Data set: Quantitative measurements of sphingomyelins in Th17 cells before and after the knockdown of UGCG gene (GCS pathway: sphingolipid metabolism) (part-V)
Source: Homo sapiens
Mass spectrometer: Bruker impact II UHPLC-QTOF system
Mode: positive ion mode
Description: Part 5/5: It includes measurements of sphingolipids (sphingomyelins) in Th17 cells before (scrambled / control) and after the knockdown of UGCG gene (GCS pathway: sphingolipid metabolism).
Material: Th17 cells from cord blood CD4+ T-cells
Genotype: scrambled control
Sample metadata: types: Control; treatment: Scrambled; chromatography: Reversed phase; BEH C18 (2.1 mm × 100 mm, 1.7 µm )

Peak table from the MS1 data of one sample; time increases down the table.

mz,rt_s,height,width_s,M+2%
607.388,335,2.7e3,4,-
657.501,335,2.7e3,5,-
579.486,335,2.4e3,5,-
658.505,335,2.4e3,5,-
721.580,335,1.4e3,4,-
715.470,335,1.2e3,4,-
710.335,335,1.0e3,4,-
562.500,335,7.9e2,3,-
629.370,335,7.5e2,5,-
761.198,335,3.2e3,4,36
702.480,335,1.1e3,5,-
645.792,335,9.4e2,6,-
212.894,335,8.4e2,62,-
925.265,336,4.6e3,4,48
924.263,336,4.5e3,4,-
760.198,336,3.8e3,4,-
708.548,336,1.1e3,4,-
711.538,336,8.6e2,6,-
655.423,336,7.6e2,5,-
225.205,336,1.1e3,91,-
701.407,336,8.9e2,56,-
481.361,336,8.1e2,5,-
800.570,337,8.8e2,11,-
769.550,337,8.1e2,17,-
691.544,337,3.9e3,10,-
579.431,337,2.1e3,7,-
476.304,337,8.8e2,42,-
214.250,337,8.2e2,33,-
595.409,338,3.1e3,6,-
728.498,338,9.1e2,6,-
263.098,338,1.0e3,36,-
747.539,338,9.0e2,12,-
387.212,338,7.6e2,9,-
523.373,339,2.8e3,6,17
536.162,339,2.8e3,4,30
831.689,339,1.5e3,7,-
559.373,339,9.8e2,4,-
507.398,339,9.5e2,7,-
937.656,339,8.5e2,9,-
770.564,339,1.7e3,11,-
778.554,339,9.8e2,6,-
695.515,339,8.4e2,6,-
645.492,339,7.8e2,4,-
489.312,340,3.8e3,5,48
542.489,340,2.0e3,5,-
620.461,340,1.1e3,5,-
604.411,340,8.7e2,6,-
549.409,340,4.6e3,5,-
586.435,340,4.5e3,4,13
700.230,340,3.0e3,4,52
624.390,340,2.4e3,4,-
307.032,340,2.3e3,15,-
689.383,340,1.3e3,4,53
608.416,340,9.7e2,4,-
711.489,340,8.6e2,3,-
764.518,341,5.7e3,4,-
339.286,341,1.4e3,12,-
644.490,341,1.3e3,6,-
766.568,341,1.3e3,4,-
915.645,341,1.1e3,8,-
237.909,341,8.1e2,36,-
790.534,341,3.3e3,7,-
463.412,341,2.1e3,5,-
464.415,341,1.2e3,4,-
520.330,341,7.6e2,89,-
719.567,342,1.6e3,6,-
501.368,342,1.1e3,4,-
547.397,342,1.0e3,6,-
728.498,342,9.1e2,6,-
701.407,342,8.9e2,56,-
655.501,342,8.4e2,28,-
743.575,342,7.9e2,8,-
585.352,342,2.0e3,4,-
647.480,342,1.4e3,7,-
687.455,342,7.9e2,7,-
335.043,343,1.1e3,138,-
846.536,344,3.4e3,5,-
893.633,344,1.4e3,7,-
449.336,344,1.1e3,6,-
575.405,344,1.0e3,6,-
411.381,344,9.4e2,8,-
651.454,344,8.0e2,8,-
421.284,344,1.1e3,4,-
771.568,344,9.5e2,12,-
393.293,344,8.9e2,23,-
518.475,344,8.2e2,3,-
405.310,344,7.8e2,3,-
898.548,344,7.7e2,3,-
564.435,345,3.9e3,4,-
301.139,345,2.7e3,139,-
790.570,345,2.0e3,6,-
870.501,345,1.9e3,5,-
385.810,345,1.8e3,4,-
872.531,345,1.5e3,4,-
940.520,345,1.5e3,4,-
394.816,345,1.4e3,3,-
844.487,345,4.7e3,4,-
548.461,345,3.9e3,4,-
804.606,345,3.7e3,6,-
574.478,345,3.0e3,5,-
